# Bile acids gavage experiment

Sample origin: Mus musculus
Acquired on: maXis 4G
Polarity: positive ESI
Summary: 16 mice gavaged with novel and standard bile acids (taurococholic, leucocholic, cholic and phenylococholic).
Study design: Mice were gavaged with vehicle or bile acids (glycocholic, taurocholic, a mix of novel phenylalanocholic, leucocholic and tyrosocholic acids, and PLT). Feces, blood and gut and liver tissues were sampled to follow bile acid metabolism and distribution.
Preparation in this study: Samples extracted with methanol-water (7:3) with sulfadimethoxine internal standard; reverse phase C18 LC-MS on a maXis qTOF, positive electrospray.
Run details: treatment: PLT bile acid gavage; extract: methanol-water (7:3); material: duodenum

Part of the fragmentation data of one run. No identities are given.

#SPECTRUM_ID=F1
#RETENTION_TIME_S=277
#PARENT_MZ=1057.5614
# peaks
462.2656=491
463.2678=132
480.2787=334
481.2835=132
498.2846=660
499.2894=176
516.2993=471
517.3030=150
533.3216=175
538.2792=999
539.2833=411
540.2816=107
1031.5930=325
1032.5951=230
1033.6050=121
1053.5753=516
1054.5801=453
1055.5728=301

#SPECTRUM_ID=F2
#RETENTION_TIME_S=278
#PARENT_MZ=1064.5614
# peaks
462.2655=662
463.2686=180
480.2781=564
481.2789=219
498.2875=999
499.2889=356
516.2978=831
517.2992=293
533.3172=252
538.2789=580
539.2818=231
1031.5822=434
1032.6035=238
1033.6051=203
1051.5277=248
1053.5734=308
1054.5708=142
1055.5592=146

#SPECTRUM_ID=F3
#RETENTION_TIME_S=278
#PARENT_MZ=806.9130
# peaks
337.2521=115
462.2671=942
463.2652=324
464.2656=105
480.2756=645
481.2827=180
482.2781=84
498.2873=524
499.2916=244
500.2805=73
516.2970=251
517.3035=109
533.3322=71
538.2795=999
539.2791=403
540.2799=81
554.2477=72
560.2608=211

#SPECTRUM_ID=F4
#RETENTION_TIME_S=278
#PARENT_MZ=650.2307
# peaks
187.1436=39
227.1517=45
263.1418=31
337.2522=97
462.2661=38
554.2446=999
555.2451=280
556.2504=109
557.2339=47
572.2501=106
573.2532=45

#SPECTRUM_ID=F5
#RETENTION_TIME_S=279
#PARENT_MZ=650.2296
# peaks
462.2647=41
554.1823=48
554.2437=999
555.2468=361
556.2479=147
557.2423=57
572.2567=57
573.2659=36

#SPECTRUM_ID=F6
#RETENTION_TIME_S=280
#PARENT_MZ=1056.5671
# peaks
462.2668=254
463.2734=67
480.2761=320
481.2758=69
498.2849=344
499.2877=126
516.2974=298
517.3004=130
533.3202=71
538.2796=999
539.2843=375
540.2800=242
1031.5886=179
1032.5902=122
1033.6066=61
1053.5701=503
1054.5769=445
1056.5787=73

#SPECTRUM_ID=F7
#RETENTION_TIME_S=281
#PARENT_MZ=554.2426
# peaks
148.0066=29
337.2524=9
395.2554=9
413.2655=14
484.2477=20
500.2101=20
501.2178=7
502.2560=14
516.1882=7
518.2227=35
519.2278=10
520.2728=10
536.2334=120
537.2373=37
538.2386=14
538.2779=8
552.2203=6
554.2443=999

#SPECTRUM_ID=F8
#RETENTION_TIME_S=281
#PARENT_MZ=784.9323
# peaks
337.2466=49
462.2665=647
463.2673=137
464.2772=51
480.2766=299
481.2774=141
482.2769=39
498.2863=425
499.2910=107
516.3002=186
517.2963=79
518.3019=33
520.2670=93
533.3247=31
538.2785=999
539.2832=295
540.2834=96

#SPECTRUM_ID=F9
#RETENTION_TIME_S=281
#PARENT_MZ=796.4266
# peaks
337.2501=65
462.2656=777
463.2646=168
464.2683=90
480.2762=475
481.2779=203
482.2776=74
498.2876=354
499.2942=99
500.2891=50
516.3007=298
517.3058=78
520.2625=69
538.2787=999
539.2817=256
540.2751=85
554.2393=43
560.2590=102

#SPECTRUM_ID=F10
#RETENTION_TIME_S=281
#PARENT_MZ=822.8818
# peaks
413.2688=84
462.2653=383
463.2590=117
480.2794=588
481.2807=107
498.2830=228
516.3007=227
517.2900=110
518.2021=83
538.2796=999
539.2832=225
554.2460=176
556.2515=128
560.2619=602
561.2681=94
570.2149=82
616.2679=99
822.8938=362

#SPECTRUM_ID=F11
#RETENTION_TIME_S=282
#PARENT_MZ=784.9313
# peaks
337.2485=85
462.2666=739
463.2716=246
464.2757=107
465.2714=66
480.2780=505
481.2769=190
482.3009=49
498.2901=521
499.2867=117
500.2853=59
516.3015=233
517.3026=86
520.2675=162
521.2752=62
538.2806=999
539.2830=337
540.2929=54

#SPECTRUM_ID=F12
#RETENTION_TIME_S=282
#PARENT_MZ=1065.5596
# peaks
462.2662=769
463.2659=240
480.2785=672
481.2811=439
498.2864=975
516.2949=999
517.3008=342
533.3259=377
538.2781=773
539.2857=294
560.2631=245
1031.5734=194
1032.5844=206
1033.5118=311
1051.5377=552
1052.5294=239
1053.5635=388
1054.5670=279

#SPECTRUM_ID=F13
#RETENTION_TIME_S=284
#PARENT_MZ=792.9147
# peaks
337.2544=131
462.2687=999
463.2682=269
464.2792=107
465.2698=49
480.2773=695
481.2849=198
482.2828=50
498.2853=511
499.2914=155
516.2994=422
517.3043=137
520.2715=123
533.3260=53
538.2774=725
539.2812=186
554.2584=63
560.2621=123

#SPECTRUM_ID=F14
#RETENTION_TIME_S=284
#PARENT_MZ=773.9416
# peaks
337.2540=112
462.2652=999
463.2695=324
464.2661=79
480.2751=791
481.2834=176
482.2801=79
498.2859=689
499.2892=221
500.2854=61
516.2943=343
517.3007=116
518.2999=41
520.2582=44
538.2753=164
554.2358=54

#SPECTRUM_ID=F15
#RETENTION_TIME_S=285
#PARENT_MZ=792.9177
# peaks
337.2521=69
338.2562=82
462.2652=999
463.2683=208
464.2594=113
480.2768=564
481.2818=119
498.2850=516
499.2866=170
516.3003=339
517.3091=103
520.2668=99
533.3251=86
538.2783=561
539.2834=193
540.2746=66
554.2404=129
560.2521=74

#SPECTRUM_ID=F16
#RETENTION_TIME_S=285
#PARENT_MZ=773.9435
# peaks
337.2562=125
462.2648=999
463.2689=317
464.2684=148
465.2596=44
480.2738=674
481.2794=217
482.2786=56
498.2879=696
499.2878=164
500.2836=97
516.2985=360
517.2956=101
518.3023=53
520.2662=44
538.2785=120
539.2795=53
554.2474=49

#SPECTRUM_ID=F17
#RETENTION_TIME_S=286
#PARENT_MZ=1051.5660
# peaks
462.2669=388
463.2692=75
480.2786=302
481.2740=69
498.2879=422
499.2851=75
516.2955=561
517.2997=133
533.3230=276
534.3396=79
538.2764=999
539.2838=324
540.2800=168
560.2529=63
1031.5914=400
1032.6001=325
1033.5806=161
1035.5154=72

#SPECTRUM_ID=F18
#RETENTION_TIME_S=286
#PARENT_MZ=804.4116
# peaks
337.2506=120
462.2646=999
463.2681=309
464.2687=175
480.2761=775
481.2823=152
482.2822=82
498.2849=389
499.2963=113
516.2921=334
517.3056=107
520.2681=112
534.3217=75
538.2771=597
539.2811=283
554.2346=96
554.2732=86
560.2627=139

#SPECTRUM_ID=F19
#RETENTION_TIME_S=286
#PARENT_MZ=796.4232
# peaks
338.2481=60
462.2644=713
463.2664=293
480.2787=455
481.2728=160
498.2897=347
499.2910=67
505.2187=60
516.3017=174
517.2981=78
536.2444=77
538.2180=61
538.2798=999
539.2797=236
540.2897=86
554.2419=247
555.2424=77
560.2637=93

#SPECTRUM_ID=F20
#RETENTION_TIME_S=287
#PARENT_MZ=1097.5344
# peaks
229.1596=92
358.2058=83
462.2654=655
463.2601=131
480.2786=177
498.2853=228
538.2812=241
539.2770=86
560.2602=336
561.2708=173
1076.5316=115
1077.5234=137
1091.5150=193
1092.5029=190
1093.5134=265
1094.5146=128
1095.4756=97
1097.5344=999

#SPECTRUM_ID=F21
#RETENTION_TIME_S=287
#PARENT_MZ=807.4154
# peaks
337.2505=167
462.2624=935
463.2687=392
464.2544=144
480.2860=303
481.2798=176
496.2641=129
498.2879=551
499.2915=199
516.2925=275
517.3019=136
520.2701=196
538.2739=999
539.2847=313
540.2700=123
554.2390=317
555.2523=160
560.2625=253

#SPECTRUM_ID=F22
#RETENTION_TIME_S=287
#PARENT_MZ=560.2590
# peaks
148.0037=18
337.2457=37
500.2065=19
506.2225=19
516.1857=40
517.1913=19
522.2380=14
524.2444=60
525.2509=17
534.1861=20
536.2360=29
540.2305=14
554.2466=132
555.2509=43
556.2525=15
557.2397=40
558.2438=67
560.2599=999

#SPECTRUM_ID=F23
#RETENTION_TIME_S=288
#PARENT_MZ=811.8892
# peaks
337.2486=74
413.2668=116
462.2599=264
463.2609=70
480.2824=172
498.2872=252
499.2929=66
516.2963=215
517.3131=80
520.2681=125
538.2817=999
539.2792=269
540.2753=111
554.2355=89
555.2439=98
560.2558=110
803.9084=82
811.8943=83

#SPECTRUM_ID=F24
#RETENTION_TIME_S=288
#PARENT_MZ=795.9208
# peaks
263.1391=309
337.2513=208
419.2257=259
462.2646=999
463.2675=255
480.2772=807
481.2856=181
498.2856=432
499.2902=297
514.3000=200
516.2960=267
520.2743=208
532.3134=617
533.3159=330
538.2787=932
539.2806=439
554.2405=176
560.2599=217

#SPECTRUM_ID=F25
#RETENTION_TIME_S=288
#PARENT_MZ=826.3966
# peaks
358.1537=80
462.2618=209
480.2746=97
498.2913=121
520.2723=125
538.2838=510
539.2751=253
554.2442=432
560.2599=999
561.2606=154
562.2634=140
572.2482=107
616.2413=91
822.9073=121
823.3795=125
823.8848=168
824.3780=110
826.4066=106

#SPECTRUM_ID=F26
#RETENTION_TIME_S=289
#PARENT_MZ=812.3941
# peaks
147.0809=102
337.2535=173
462.2674=773
463.2675=99
480.2758=495
481.2796=140
498.2899=275
499.3051=141
502.2671=97
516.2938=242
520.2645=240
538.2864=999
539.2785=386
540.2938=187
554.2408=370
555.2579=112
556.2420=143
560.2651=305

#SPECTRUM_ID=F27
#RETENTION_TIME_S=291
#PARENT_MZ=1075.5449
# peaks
337.2523=137
462.2612=526
463.2625=175
480.2766=367
481.2756=98
498.2985=148
516.3031=99
520.2708=137
538.2805=653
539.2828=340
540.2751=123
560.2567=999
561.2661=307
563.2629=95
1053.5632=172
1054.5396=150
1055.5588=136
1075.5420=230

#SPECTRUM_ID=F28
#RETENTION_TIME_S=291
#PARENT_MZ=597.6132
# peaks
86.0905=46
183.1487=53
187.1089=47
258.1073=54
260.0876=55
337.2471=58
338.2466=59
355.2230=48
462.2622=66
518.2115=49
538.2712=76
554.2418=999
554.7482=109
555.2427=247
556.2476=86
572.2589=285
573.2585=127
574.2786=57

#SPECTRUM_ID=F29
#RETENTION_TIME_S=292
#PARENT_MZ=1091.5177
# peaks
337.2585=156
462.2685=399
463.2666=167
480.2775=168
498.2875=108
516.2903=204
538.2762=421
539.2775=166
560.2664=305
561.2592=149
1053.5778=140
1070.5465=106
1075.5640=272
1076.5760=202
1088.4950=107
1088.5486=164
1089.5046=130
1091.5227=999

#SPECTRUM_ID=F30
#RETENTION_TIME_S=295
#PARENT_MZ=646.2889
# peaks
191.1179=34
554.2434=999
555.2471=205
556.2419=70
572.2525=133

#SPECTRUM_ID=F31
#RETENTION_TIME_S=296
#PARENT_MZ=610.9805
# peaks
201.1237=999
202.1306=137
229.1180=204
229.1569=97
230.1221=86
249.1378=70
263.1412=117
552.2054=85
553.2147=93
554.2393=416
556.2437=100
565.7260=89
568.2142=71
569.2005=195
570.2189=213
571.2055=131
572.2119=209
573.2164=84

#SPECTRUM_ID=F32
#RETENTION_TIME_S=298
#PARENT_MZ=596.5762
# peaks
263.1023=50
284.1671=51
468.2899=61
539.2549=58
552.2346=52
553.2214=65
554.1887=65
554.2494=999
555.2479=430
556.2399=134
557.2542=64
572.2611=353
573.2515=139
574.2630=51
575.2321=64
576.2497=47
582.2228=47
594.2891=75

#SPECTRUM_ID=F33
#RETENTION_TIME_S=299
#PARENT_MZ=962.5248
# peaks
159.0924=89
167.1089=58
199.1493=57
235.1070=61
273.1159=64
462.2652=159
463.2833=72
472.2617=55
538.2791=182
554.2413=999
555.2449=321
556.2454=73
560.2642=113
561.2642=87
572.2520=61
573.2478=75
718.2448=59
851.3212=64

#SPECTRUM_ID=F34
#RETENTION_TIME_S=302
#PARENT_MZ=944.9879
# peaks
120.0790=168
120.9883=185
202.0889=208
213.1342=208
462.2712=628
463.2699=271
471.1433=175
480.2867=218
481.2831=185
538.2792=999
539.2807=242
544.2657=182
554.2495=434
560.2534=350
727.4094=180
796.3279=173
900.8346=175
944.9988=582

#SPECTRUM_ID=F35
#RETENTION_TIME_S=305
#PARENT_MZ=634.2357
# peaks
178.1354=39
185.1286=43
216.1401=53
231.1579=41
233.0060=41
270.1111=43
433.2051=42
439.2808=46
520.2325=48
536.2474=75
538.2483=999
539.2621=385
540.2570=222
544.2623=47
554.2471=53
556.2571=365
557.2608=190
558.2365=43

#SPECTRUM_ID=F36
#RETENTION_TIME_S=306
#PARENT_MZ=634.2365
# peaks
86.1023=34
157.0629=41
173.1287=35
201.1615=35
213.9674=38
536.2350=57
538.2509=999
539.2536=264
540.2457=66
544.2743=48
554.2390=81
556.2572=338
557.2545=105
559.2626=48

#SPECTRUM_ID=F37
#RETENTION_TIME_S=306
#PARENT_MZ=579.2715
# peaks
110.0730=65
148.0018=46
290.1124=36
502.2206=49
520.2401=122
521.2225=64
536.2308=67
537.2325=55
538.2485=999
539.2535=308
540.2567=127
554.2427=75
555.2516=48
556.2609=898
557.2669=168
558.2604=61
560.2682=48
572.2542=44

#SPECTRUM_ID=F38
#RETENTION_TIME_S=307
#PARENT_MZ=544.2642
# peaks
110.0753=26
148.0089=65
149.1292=26
244.0172=41
462.2663=33
502.2171=30
518.2047=52
520.2319=34
521.2297=24
524.2493=39
526.2580=56
536.2358=75
537.2409=33
537.7407=31
538.2500=197
539.2506=31
542.2474=100
544.2665=999

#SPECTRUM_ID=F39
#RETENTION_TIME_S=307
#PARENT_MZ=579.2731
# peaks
136.0803=35
502.2253=31
520.2341=55
521.2502=42
536.2339=90
537.2217=44
538.1801=40
538.2515=999
539.2490=267
540.2521=89
541.2507=41
547.2418=32
554.2382=117
556.2563=501
557.2675=151
558.2668=60

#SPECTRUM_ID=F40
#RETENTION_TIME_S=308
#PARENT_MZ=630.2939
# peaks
102.0611=46
148.0063=45
159.0970=38
337.2574=46
464.2770=58
482.2840=37
502.2400=33
537.2404=65
538.2473=999
539.2485=150
540.2501=67
554.2440=47
556.2631=379
557.2562=175
558.2619=71
560.2665=59
561.2682=33
575.1978=34

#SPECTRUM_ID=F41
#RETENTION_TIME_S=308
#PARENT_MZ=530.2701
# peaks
126.0243=191
148.0063=128
171.1180=98
201.1259=186
319.2479=104
337.2512=192
355.1786=148
462.2650=999
464.2834=301
466.2855=102
480.2768=488
486.2532=180
498.2794=157
500.2106=94
502.2524=98
520.2457=147
521.2550=100
522.2805=165

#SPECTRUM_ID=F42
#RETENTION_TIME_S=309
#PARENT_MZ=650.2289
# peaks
129.1062=37
517.2065=31
536.2123=36
554.2440=999
555.2461=207
556.2584=118
557.2540=44
558.2471=40
572.2576=47

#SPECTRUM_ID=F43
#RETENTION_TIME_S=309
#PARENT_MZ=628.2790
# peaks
136.0784=77
139.1144=52
193.0634=49
355.2583=53
502.2328=61
518.2158=54
526.2459=50
536.2318=138
538.1852=57
538.2514=999
539.2514=312
540.2548=153
541.2599=56
554.2408=110
556.2608=405
557.2637=87
558.5468=58
560.2581=92

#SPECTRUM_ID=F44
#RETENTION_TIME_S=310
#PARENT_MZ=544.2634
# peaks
148.0056=40
161.1321=24
339.2705=49
433.9274=23
464.2706=27
502.2253=24
518.1947=35
518.2203=32
520.2458=44
524.2198=27
527.2611=26
536.2304=54
537.2488=26
538.2474=210
539.2533=34
541.2519=27
542.2552=92
544.2668=999

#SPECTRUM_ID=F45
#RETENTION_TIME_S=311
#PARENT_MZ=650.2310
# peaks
196.1032=38
213.1642=40
245.1362=43
518.2254=49
535.1976=52
536.2245=39
538.2427=120
544.2739=61
552.2085=91
554.2445=999
554.8438=43
555.2502=226
556.2388=152
557.2288=42
558.2245=42
572.2550=95
573.2585=39
576.2520=34

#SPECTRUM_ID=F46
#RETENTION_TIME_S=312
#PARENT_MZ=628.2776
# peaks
106.0514=35
130.0854=43
173.1296=37
180.1129=36
271.1701=35
345.2823=31
388.1361=31
520.2487=59
536.2186=40
537.7467=45
538.2476=999
539.2557=321
540.2531=62
554.2449=55
556.2590=219
557.2607=93
558.2475=44
578.1830=32

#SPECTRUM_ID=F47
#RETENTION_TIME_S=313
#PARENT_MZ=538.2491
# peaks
148.0065=434
337.2530=35
359.2315=30
395.2487=68
396.2553=33
413.2639=79
484.2461=95
485.2490=25
500.2112=25
502.2379=127
503.2220=18
503.2520=30
503.2794=24
520.2390=218
521.2419=49
522.2495=21
536.2369=21
538.2512=999

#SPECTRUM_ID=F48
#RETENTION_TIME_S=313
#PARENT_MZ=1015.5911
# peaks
244.0914=104
337.2417=91
338.2584=96
462.2657=417
463.2694=213
464.2794=999
465.2897=234
466.2837=95
480.2713=378
481.2867=106
482.2906=328
483.2877=80
498.2805=419
500.3013=438
501.3092=236
516.2997=160
517.2995=77
544.2637=188

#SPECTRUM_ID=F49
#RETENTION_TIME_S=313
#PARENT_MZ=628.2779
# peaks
110.0725=43
120.0852=58
126.0246=53
129.1059=49
136.0752=55
137.0628=45
520.2329=52
538.2490=999
539.2522=331
540.2432=93
550.2431=42
551.2050=47
554.2335=41
556.2634=319
557.2659=100
558.2614=55
560.2509=41
585.2280=45

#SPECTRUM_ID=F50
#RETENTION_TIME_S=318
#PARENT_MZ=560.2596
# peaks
136.0784=62
137.0825=74
148.0097=59
175.1207=83
201.1210=57
213.1569=52
235.1443=53
379.2928=61
518.2111=96
524.2305=50
536.2346=61
538.2441=52
539.2350=75
540.2734=51
555.2388=50
556.2358=60
558.2430=150
560.2601=999

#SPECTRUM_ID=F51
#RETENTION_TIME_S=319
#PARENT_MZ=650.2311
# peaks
113.1141=41
128.1176=44
129.1056=78
149.0980=54
183.1533=55
297.1616=36
347.0887=36
536.2239=60
538.2542=46
554.2523=999
555.2552=183
556.2415=104
558.2561=85
572.2079=59
572.2634=87
574.2801=56
575.2678=46
579.2620=37

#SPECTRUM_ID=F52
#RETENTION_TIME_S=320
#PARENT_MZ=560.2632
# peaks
129.0995=37
136.0812=55
137.0772=39
175.1170=35
229.1297=44
268.1826=36
337.2581=44
339.1763=33
459.3316=38
504.2568=37
519.2311=63
534.2109=43
538.2416=69
540.2554=37
554.2400=81
557.2635=38
558.2404=156
560.2590=999

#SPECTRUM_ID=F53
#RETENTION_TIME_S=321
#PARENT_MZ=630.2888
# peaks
88.0461=79
136.0764=75
145.0672=67
173.1252=100
314.1566=76
373.3254=93
387.0187=67
509.3933=71
536.2243=88
538.2529=999
539.2573=325
540.2419=140
554.7627=86
556.2535=361
557.2471=74
558.2648=107
560.2635=198
605.2446=77

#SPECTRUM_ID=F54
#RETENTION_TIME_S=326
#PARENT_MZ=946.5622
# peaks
84.0507=80
86.1053=90
138.0606=71
334.0587=70
462.2614=117
538.2490=103
538.2906=210
539.2767=87
544.2894=74
560.2709=133
768.1794=66
785.8259=80
856.2014=73
868.0175=94
915.1245=62
943.8988=113
943.9988=999
944.9966=339

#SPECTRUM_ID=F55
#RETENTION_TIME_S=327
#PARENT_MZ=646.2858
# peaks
130.0686=33
133.0907=36
143.1176=35
169.1312=36
198.0848=35
216.1312=55
242.1388=31
324.1171=30
498.2856=30
500.8411=34
534.0775=32
536.2311=41
554.2483=999
555.2523=150
556.2503=101
572.2632=105
614.7258=31
644.0077=107

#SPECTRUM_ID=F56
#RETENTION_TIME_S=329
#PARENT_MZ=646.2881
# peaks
157.0589=46
321.1311=32
375.9097=32
515.5649=30
518.1970=46
540.5734=38
554.2462=999
555.2029=70
555.2482=137
556.2540=71
557.2319=41
572.2644=115
644.0068=40

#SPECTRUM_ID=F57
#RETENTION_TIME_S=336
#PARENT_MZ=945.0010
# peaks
86.1032=244
136.0806=300
178.0754=330
183.1566=257
347.1800=287
410.1934=253
462.2694=279
463.2907=279
482.2849=291
554.2472=737
608.3006=291
856.1862=304
945.0029=999

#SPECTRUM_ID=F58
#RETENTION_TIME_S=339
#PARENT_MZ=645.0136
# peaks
104.1119=90
123.0484=61
124.1156=51
135.1235=72
243.1373=57
337.2630=66
338.2013=63
415.3120=113
485.2553=51
544.2585=57
554.1463=66
554.2455=999
555.2472=310
556.2378=98
560.1147=51
560.2465=79
572.2380=146
643.3791=50

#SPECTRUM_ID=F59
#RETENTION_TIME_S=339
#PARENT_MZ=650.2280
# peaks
473.3214=59
536.2485=41
554.2453=999
555.2446=305
556.2545=132
558.2380=37
572.2544=68
573.2604=45

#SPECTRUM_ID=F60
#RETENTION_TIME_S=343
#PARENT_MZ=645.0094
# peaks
102.0605=79
173.0978=70
199.0239=132
243.1259=67
336.1557=71
372.2206=67
414.2372=77
417.3315=87
427.3179=69
473.3121=104
518.1486=67
543.7340=68
554.2428=999
555.2480=196
567.7985=72
572.2692=134
573.2456=69
610.0433=88
